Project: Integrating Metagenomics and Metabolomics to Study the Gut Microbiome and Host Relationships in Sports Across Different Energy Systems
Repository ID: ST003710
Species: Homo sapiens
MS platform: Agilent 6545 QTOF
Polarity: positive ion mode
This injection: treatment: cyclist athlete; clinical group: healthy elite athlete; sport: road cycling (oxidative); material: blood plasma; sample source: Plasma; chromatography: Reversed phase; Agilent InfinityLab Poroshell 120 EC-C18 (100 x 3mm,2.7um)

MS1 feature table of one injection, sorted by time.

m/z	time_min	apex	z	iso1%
719.540	14.33	1.4e3	-	-
755.606	14.33	1.4e3	-	-
912.513	14.33	1.2e3	-	-
789.680	14.33	1.1e3	-	-
884.499	14.34	3.6e3	1	57
74.938	14.34	1.8e3	-	-
121.040	14.34	1.4e3	-	-
925.490	14.34	1.3e3	-	-
450.320	14.36	4.2e3	-	-
428.338	14.36	3.9e3	-	-
798.600	14.36	2.2e3	-	-
562.423	14.36	1.8e3	-	-
878.484	14.36	1.4e3	-	-
781.647	14.36	1.3e3	-	-
865.513	14.36	1.3e3	-	-
629.453	14.36	1.2e3	-	-
904.479	14.38	6.7e3	-	-
482.406	14.38	5.2e3	1	26
478.330	14.38	3.8e3	-	-
728.587	14.38	2.4e3	-	-
319.301	14.38	1.4e3	-	-
865.523	14.38	1.3e3	-	-
905.519	14.38	1.2e3	-	-
801.685	14.38	1.2e3	-	-
555.366	14.38	1.1e3	-	-
279.232	14.39	3.7e3	-	-
438.379	14.39	3.2e3	-	-
757.589	14.39	2.5e3	-	-
931.497	14.39	2.5e3	-	-
393.320	14.39	1.6e3	-	-
815.694	14.39	1.4e3	-	-
800.616	14.39	1.3e3	-	-
824.643	14.39	1.3e3	-	-
337.329	14.39	1.1e3	-	-
337.201	14.41	5.0e3	-	-
788.555	14.41	2.2e3	-	-
823.537	14.41	1.8e3	-	-
98.972	14.41	1.8e3	-	-
239.149	14.41	1.7e3	-	-
346.009	14.41	1.6e3	-	-
524.453	14.41	1.6e3	-	-
587.926	14.41	1.5e3	-	-
557.380	14.41	1.5e3	-	-
536.165	14.41	1.4e3	-	-
517.389	14.41	1.3e3	-	-
463.341	14.41	1.3e3	-	-
424.363	14.41	1.3e3	-	-
377.327	14.41	1.3e3	-	-
568.429	14.42	7.5e3	-	-
754.573	14.42	3.9e3	-	-
467.374	14.42	3.2e3	-	-
449.363	14.42	2.3e3	-	-
678.506	14.42	2.1e3	-	-
725.557	14.42	1.7e3	-	-
431.353	14.42	1.3e3	-	-
410.347	14.42	1.1e3	-	-
788.721	14.42	1.1e3	-	-
195.122	14.44	2.6e3	-	-
798.630	14.44	2.6e3	-	-
513.356	14.44	1.6e3	-	-
230.248	14.44	1.2e3	-	-
420.215	14.46	7.5e3	1	24
547.520	14.46	5.3e3	1	46
121.028	14.46	3.6e3	-	-
296.128	14.46	3.2e3	-	-
437.195	14.46	1.6e3	-	-
441.323	14.46	1.5e3	-	-
611.365	14.46	1.3e3	-	-
609.436	14.46	1.2e3	-	-
400.415	14.47	1.9e3	-	-
797.656	14.47	1.6e3	-	-
587.454	14.47	1.4e3	-	-
912.522	14.47	1.2e3	-	-
716.518	14.49	6.6e3	1	43
587.513	14.49	2.6e3	-	-
395.222	14.49	2.5e3	-	-
587.425	14.49	2.4e3	-	-
885.517	14.49	1.5e3	-	-
71.086	14.49	1.3e3	-	-
212.238	14.49	1.2e3	-	-
281.248	14.51	3.3e3	-	-
773.622	14.51	2.6e3	-	-
814.570	14.51	1.5e3	-	-
132.102	14.52	1.7e3	-	-
717.559	14.52	1.6e3	-	-
720.553	14.52	1.4e3	-	-
520.437	14.52	1.4e3	-	-
899.495	14.52	1.4e3	-	-
336.327	14.54	7.1e3	-	-
77.941	14.54	5.1e3	-	-
565.411	14.54	3.0e3	2	75
533.382	14.54	1.7e3	-	-
431.392	14.54	1.5e3	-	-
753.563	14.54	1.1e3	-	-
543.399	14.56	3.3e3	2	65
890.521	14.56	1.8e3	-	-
751.562	14.56	1.7e3	-	-
504.345	14.56	1.5e3	-	-
478.352	14.56	1.4e3	-	-
800.543	14.56	1.4e3	-	-
916.519	14.56	1.2e3	-	-
672.490	14.57	7.8e3	1	33
57.935	14.57	4.9e3	-	-
552.404	14.57	3.5e3	-	-
797.588	14.57	2.3e3	-	-
115.964	14.57	1.9e3	-	-
823.513	14.57	1.5e3	-	-
892.513	14.57	1.3e3	-	-
502.329	14.57	1.3e3	-	-
956.509	14.57	1.2e3	-	-
507.273	14.59	5.0e3	-	-
147.080	14.59	4.0e3	-	-
905.482	14.59	4.0e3	-	-
720.590	14.59	1.6e3	-	-
141.114	14.59	1.6e3	-	-
721.592	14.59	1.4e3	-	-
872.549	14.59	1.2e3	-	-
561.488	14.61	1.9e3	-	-
814.578	14.61	1.3e3	-	-
867.541	14.61	1.1e3	-	-
390.314	14.62	3.5e3	-	-
521.384	14.62	3.4e3	2	51
337.330	14.62	2.4e3	-	-
412.296	14.62	2.4e3	-	-
378.334	14.62	2.4e3	-	-
684.563	14.62	2.3e3	1	51
319.299	14.62	1.7e3	-	-
628.464	14.64	7.7e3	1	48
820.607	14.64	3.3e3	-	-
798.599	14.64	2.5e3	-	-
628.376	14.64	2.4e3	-	-
479.334	14.64	1.9e3	-	-
774.627	14.64	1.7e3	-	-
568.478	14.64	1.7e3	-	-
383.205	14.64	1.6e3	-	-
158.154	14.64	1.4e3	-	-
863.508	14.64	1.4e3	-	-
340.350	14.64	1.3e3	-	-
866.526	14.64	1.3e3	-	-
559.398	14.66	2.3e3	-	-
475.378	14.66	2.0e3	-	-
105.033	14.66	1.9e3	-	-
493.388	14.66	1.9e3	-	-
717.579	14.66	1.5e3	-	-
135.044	14.67	6.5e3	-	-
161.096	14.67	5.3e3	-	-
114.091	14.67	1.5e3	-	-
840.641	14.67	1.4e3	-	-
748.585	14.67	1.2e3	-	-
531.366	14.67	1.2e3	-	-
304.320	14.67	1.2e3	-	-
772.678	14.67	1.2e3	-	-
499.372	14.69	2.3e3	-	-
788.350	14.69	2.0e3	-	-
678.509	14.69	1.7e3	-	-
149.035	14.69	1.7e3	-	-
866.497	14.69	1.7e3	-	-
165.091	14.69	1.2e3	-	-
949.480	14.71	1.2e3	-	-
329.248	14.72	7.3e3	-	-
619.486	14.72	2.9e3	1	39
491.373	14.72	2.6e3	-	-
807.635	14.72	2.3e3	-	-
678.552	14.72	2.0e3	-	-
62.929	14.72	1.9e3	-	-
770.510	14.72	1.9e3	-	-
184.088	14.72	1.6e3	-	-
513.357	14.72	1.4e3	-	-
429.374	14.74	4.6e3	-	-
510.453	14.74	4.0e3	-	-
835.662	14.74	2.6e3	-	-
776.522	14.74	2.5e3	-	-
477.357	14.74	1.9e3	-	-
848.642	14.74	1.8e3	-	-
921.456	14.74	1.7e3	-	-
102.091	14.74	1.5e3	-	-
762.664	14.74	1.4e3	-	-
705.526	14.74	1.1e3	-	-
889.528	14.75	2.2e3	-	-
798.454	14.75	1.8e3	-	-
776.553	14.75	1.6e3	-	-
800.544	14.75	1.6e3	-	-
349.296	14.77	1.9e3	-	-
748.611	14.77	1.4e3	-	-
856.717	14.77	1.3e3	-	-
441.358	14.77	1.2e3	-	-
543.401	14.79	3.1e3	-	-
788.737	14.79	1.7e3	-	-
463.339	14.79	1.7e3	-	-
74.938	14.79	1.4e3	-	-
928.491	14.79	1.3e3	-	-
789.561	14.79	1.3e3	-	-
239.238	14.80	7.6e3	-	-
465.218	14.80	5.4e3	-	-
378.298	14.80	3.9e3	-	-
57.070	14.80	3.5e3	-	-
640.537	14.80	2.8e3	-	-
97.101	14.80	2.0e3	-	-
543.431	14.80	1.6e3	-	-
577.483	14.80	1.5e3	-	-
163.075	14.80	1.4e3	-	-
801.682	14.80	1.3e3	-	-
69.070	14.82	2.0e3	-	-
773.652	14.82	1.8e3	-	-
473.363	14.82	1.4e3	-	-
829.556	14.82	1.4e3	-	-
129.018	14.84	2.1e3	-	-
946.470	14.84	1.6e3	-	-
868.520	14.84	1.4e3	-	-
612.506	14.84	1.4e3	-	-
860.610	14.84	1.4e3	-	-
117.091	14.84	1.3e3	-	-
677.551	14.85	7.3e3	-	-
509.382	14.85	5.6e3	-	-
499.377	14.85	2.4e3	-	-
84.946	14.85	2.3e3	-	-
836.663	14.85	2.1e3	-	-
872.554	14.85	1.5e3	-	-
212.237	14.85	1.4e3	-	-
706.539	14.87	4.5e3	-	-
414.432	14.87	4.2e3	-	-
444.347	14.87	4.1e3	-	-
865.528	14.87	1.7e3	-	-
776.580	14.87	1.7e3	-	-
855.582	14.87	1.4e3	-	-
849.634	14.87	1.2e3	-	-
250.086	14.89	6.6e3	-	-
536.468	14.89	5.8e3	-	-
232.076	14.89	3.3e3	-	-
119.086	14.89	2.7e3	-	-
105.070	14.89	2.5e3	-	-
717.589	14.89	2.5e3	-	-
797.452	14.89	2.4e3	-	-
135.117	14.89	2.3e3	-	-
920.457	14.89	2.2e3	1	56
858.496	14.89	1.9e3	-	-
141.113	14.89	1.8e3	-	-
948.488	14.89	1.5e3	-	-
420.319	14.89	1.5e3	-	-
892.516	14.89	1.4e3	-	-
288.253	14.89	1.4e3	-	-
521.382	14.89	1.4e3	-	-
574.386	14.90	2.8e3	-	-
107.086	14.90	2.8e3	-	-
399.250	14.90	2.2e3	-	-
743.629	14.90	1.4e3	-	-
815.578	14.90	1.3e3	-	-
475.378	14.90	1.2e3	-	-
855.463	14.90	1.2e3	-	-
774.597	14.92	5.5e3	-	-
754.573	14.92	4.8e3	-	-
781.615	14.92	3.8e3	-	-
730.591	14.92	2.6e3	-	-
764.598	14.92	1.7e3	-	-
911.519	14.92	1.5e3	-	-
878.482	14.92	1.5e3	-	-
713.498	14.92	1.3e3	-	-
798.625	14.94	3.7e3	-	-
757.589	14.94	3.2e3	-	-
473.363	14.94	2.5e3	-	-
445.368	14.94	2.1e3	-	-
779.603	14.94	1.6e3	-	-
728.590	14.94	1.6e3	-	-
774.655	14.94	1.5e3	-	-
840.637	14.94	1.4e3	-	-
158.154	14.94	1.1e3	-	-
305.248	14.95	7.8e3	-	-
823.540	14.95	2.6e3	-	-
376.319	14.95	2.1e3	-	-
801.680	14.95	1.5e3	-	-
924.479	14.95	1.5e3	-	-
122.054	14.95	1.4e3	-	-
719.601	14.95	1.4e3	-	-
407.335	14.97	2.4e3	-	-
707.542	14.97	2.3e3	-	-
87.936	14.97	2.1e3	-	-
948.475	14.97	1.5e3	1	69
777.524	14.97	1.2e3	-	-
596.511	14.99	3.2e3	-	-
559.398	14.99	2.9e3	-	-
789.672	14.99	2.1e3	-	-
854.463	14.99	1.9e3	-	-
340.394	14.99	1.5e3	-	-
470.421	14.99	1.4e3	-	-
860.611	14.99	1.3e3	-	-
629.380	14.99	1.2e3	-	-
716.556	15.00	5.1e3	1	47
98.972	15.00	1.8e3	-	-
890.531	15.00	1.4e3	-	-
930.494	15.02	3.9e3	-	-
270.279	15.02	3.0e3	-	-
898.464	15.02	2.1e3	-	-
74.938	15.02	1.7e3	-	-
291.232	15.02	1.5e3	-	-
891.538	15.02	1.5e3	-	-
563.413	15.02	1.2e3	-	-
645.498	15.04	4.4e3	-	-
673.532	15.04	2.0e3	-	-
597.512	15.04	1.7e3	-	-
912.521	15.04	1.5e3	-	-
363.311	15.05	2.9e3	-	-
753.563	15.05	1.6e3	-	-
557.380	15.05	1.6e3	-	-
433.210	15.07	5.0e3	-	-
151.148	15.07	3.1e3	-	-
517.388	15.07	2.7e3	-	-
501.395	15.07	1.8e3	-	-
599.464	15.07	1.5e3	-	-
536.166	15.07	1.2e3	-	-
83.086	15.08	7.4e3	-	-
406.330	15.08	6.3e3	-	-
97.101	15.08	6.3e3	-	-
221.227	15.08	5.7e3	-	-
71.086	15.08	5.6e3	-	-
81.070	15.08	5.4e3	-	-
137.133	15.08	4.7e3	-	-
85.101	15.08	4.5e3	-	-
690.535	15.08	4.4e3	-	-
69.070	15.08	4.3e3	-	-
535.398	15.08	4.3e3	1	53
111.117	15.08	3.9e3	-	-
507.272	15.08	3.7e3	-	-
531.273	15.08	3.6e3	-	-
447.346	15.08	3.4e3	-	-
707.505	15.08	3.4e3	-	-
515.371	15.08	3.1e3	-	-
507.367	15.08	2.6e3	-	-
487.341	15.08	2.2e3	-	-
67.055	15.08	2.2e3	-	-
177.112	15.08	2.2e3	-	-
537.129	15.08	2.1e3	-	-
686.574	15.08	2.0e3	-	-
339.272	15.08	1.8e3	-	-
485.355	15.08	1.6e3	-	-
577.485	15.08	1.6e3	-	-
859.495	15.08	1.3e3	-	-
354.337	15.10	6.7e3	-	-
533.382	15.10	3.9e3	-	-
337.311	15.10	3.3e3	-	-
395.363	15.10	2.9e3	-	-
535.135	15.10	2.8e3	-	-
541.391	15.10	2.3e3	-	-
404.315	15.10	2.3e3	-	-
520.436	15.10	2.1e3	-	-
150.027	15.10	2.0e3	-	-
578.419	15.10	1.9e3	-	-
887.512	15.10	1.6e3	-	-
751.542	15.10	1.6e3	-	-
585.478	15.10	1.5e3	-	-
102.955	15.10	1.3e3	-	-
631.481	15.10	1.1e3	-	-
628.501	15.12	4.4e3	1	50
552.484	15.12	4.4e3	1	44
619.491	15.12	3.3e3	1	40
475.378	15.12	2.4e3	-	-
730.541	15.12	2.0e3	-	-
791.628	15.12	1.7e3	-	-
781.660	15.12	1.4e3	-	-
579.496	15.12	1.3e3	-	-
778.537	15.13	4.6e3	1	49
263.238	15.13	3.8e3	-	-
852.555	15.13	3.7e3	1	52
720.589	15.13	3.0e3	-	-
816.638	15.13	2.9e3	-	-
449.363	15.13	2.5e3	-	-
493.389	15.13	2.1e3	-	-
600.472	15.13	1.7e3	-	-
748.611	15.13	1.7e3	-	-
856.633	15.13	1.7e3	-	-
746.570	15.15	7.8e3	1	42
764.559	15.15	6.9e3	1	61
774.584	15.15	6.8e3	-	-
584.474	15.15	5.4e3	-	-
805.614	15.15	4.5e3	-	-
337.201	15.15	3.9e3	-	-
833.648	15.15	3.2e3	-	-
814.574	15.15	3.0e3	1	68
836.666	15.15	2.9e3	-	-
463.340	15.15	2.8e3	-	-
519.404	15.15	2.7e3	-	-
821.589	15.15	2.7e3	-	-
778.573	15.15	2.1e3	-	-
779.599	15.15	2.0e3	-	-
537.411	15.15	1.6e3	-	-
347.279	15.17	5.1e3	-	-
846.539	15.17	4.8e3	1	62
798.616	15.17	4.6e3	-	-
147.081	15.17	2.5e3	-	-
719.581	15.17	2.2e3	-	-
720.556	15.17	2.1e3	-	-
524.371	15.17	1.8e3	-	-
775.570	15.18	3.8e3	-	-
319.300	15.18	3.6e3	-	-
279.094	15.18	2.5e3	-	-
848.610	15.18	1.5e3	-	-
327.201	15.18	1.5e3	-	-
802.588	15.18	1.5e3	-	-
508.458	15.20	3.0e3	-	-
151.097	15.20	2.2e3	-	-
864.500	15.20	2.1e3	-	-
